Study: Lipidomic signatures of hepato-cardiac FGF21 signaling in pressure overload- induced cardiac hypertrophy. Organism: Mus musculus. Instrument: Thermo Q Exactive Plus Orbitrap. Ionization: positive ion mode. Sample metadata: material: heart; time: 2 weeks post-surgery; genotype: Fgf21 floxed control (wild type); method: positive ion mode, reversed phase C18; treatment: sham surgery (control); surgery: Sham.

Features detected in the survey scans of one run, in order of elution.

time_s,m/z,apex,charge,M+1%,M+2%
546,200.6292,1.9e5,-,-,-
547,200.3720,7.3e5,-,-,-
547,200.4978,6.8e5,-,-,-
547,652.4908,5.2e5,-,-,-
547,811.3524,4.8e5,-,-,-
547,200.4952,3.8e5,-,-,-
547,793.2824,3.1e5,-,-,-
547,200.6251,3.1e5,-,-,-
548,879.6356,5.5e5,1,49,-
548,893.6529,3.1e5,-,-,-
548,831.5716,1.8e5,-,-,-
549,869.6569,6.2e5,-,-,-
549,198.2609,3.5e5,-,-,-
550,893.6724,2.0e6,1,49,-
550,651.5091,2.0e6,1,32,-
550,779.5792,6.3e5,-,-,-
550,198.2633,6.1e5,-,-,-
550,907.6890,5.3e5,-,-,-
550,791.8196,4.3e5,-,-,-
551,768.5899,3.4e5,-,-,-
551,203.5330,2.6e5,-,-,-
551,654.5124,1.8e5,-,-,-
551,205.9837,1.2e5,-,-,-
552,205.8616,2.1e5,-,-,-
552,203.6640,1.8e5,-,-,-
552,203.6542,1.7e5,-,-,-
552,203.6624,1.5e5,-,-,-
553,846.6336,6.7e5,1,46,-
553,579.5342,3.2e5,-,-,-
555,790.5602,1.8e6,1,44,-
555,702.5434,1.7e6,1,36,-
555,809.6529,1.4e6,-,-,-
555,749.5313,2.5e5,-,-,-
555,784.6419,2.1e5,-,-,-
555,677.5513,1.4e5,-,-,-
556,776.5602,1.6e6,1,79,21
556,748.7270,3.0e5,-,-,-
556,749.7317,2.7e5,-,-,-
556,1484.0652,1.6e5,1,109,-
556,746.5969,1.4e5,-,-,-
556,894.6459,9.8e4,-,-,-
558,738.5438,6.7e5,1,50,-
558,708.5561,4.0e5,-,-,-
558,795.5942,3.3e5,-,-,-
558,208.1329,7.7e4,-,-,-
560,858.5965,1.1e6,1,54,-
560,564.5346,6.4e5,1,34,-
560,821.5887,5.2e5,1,22,-
560,895.6747,3.8e5,-,-,-
560,546.5243,3.4e5,1,40,-
560,586.5225,1.4e5,-,-,-
560,651.5049,1.2e5,-,-,-
560,854.6362,1.2e5,-,-,-
560,625.6438,1.2e5,-,-,-
560,170.0961,7.6e4,-,-,-
562,224.1277,1.2e6,-,-,-
562,658.5404,8.1e5,1,48,12
562,832.5829,5.3e5,1,57,-
562,782.6072,2.1e5,-,-,-
562,832.5632,2.0e5,1,82,-
562,746.5694,1.9e5,-,-,-
562,856.5807,1.8e5,1,73,52
562,195.1224,1.4e5,-,-,-
562,864.5724,1.1e5,-,-,-
562,892.6534,9.8e4,-,-,-
563,756.5915,6.1e5,1,46,-
563,169.1697,5.8e5,-,-,-
563,702.5799,1.2e5,-,-,-
563,502.3158,7.9e4,-,-,-
563,745.6219,1.1e6,-,-,-
563,728.5608,4.7e5,-,-,-
563,770.5621,2.7e5,-,-,-
563,608.5246,2.7e5,1,50,-
563,747.6282,1.5e5,-,-,-
563,772.5252,9.7e4,-,-,-
563,410.2660,9.2e4,-,-,-
563,531.8532,9.1e4,-,-,-
563,870.5968,8.3e4,-,-,-
563,156.1381,7.9e4,-,-,-
564,764.5593,7.6e5,1,55,12
564,195.1225,2.1e5,-,-,-
564,790.5397,1.8e5,-,-,-
564,360.2372,9.7e4,-,-,-
564,167.1064,9.1e4,-,-,-
564,258.2786,8.5e4,-,-,-
564,639.6589,8.2e4,-,-,-
565,197.1168,8.2e4,-,-,-
566,169.1697,5.3e5,-,-,-
566,816.5734,1.3e5,-,-,-
566,329.0045,7.5e4,-,-,-
567,856.6835,1.9e5,-,-,-
567,632.5251,1.1e5,-,-,-
567,468.3889,1.1e5,-,-,-
567,199.6150,7.5e4,-,-,-
567,172.1523,7.5e4,-,-,-
568,840.5869,2.5e5,-,-,-
568,743.5408,1.9e5,-,-,-
568,184.1806,1.2e5,-,-,-
569,808.6199,2.9e5,1,50,-
569,785.8751,2.5e5,-,-,-
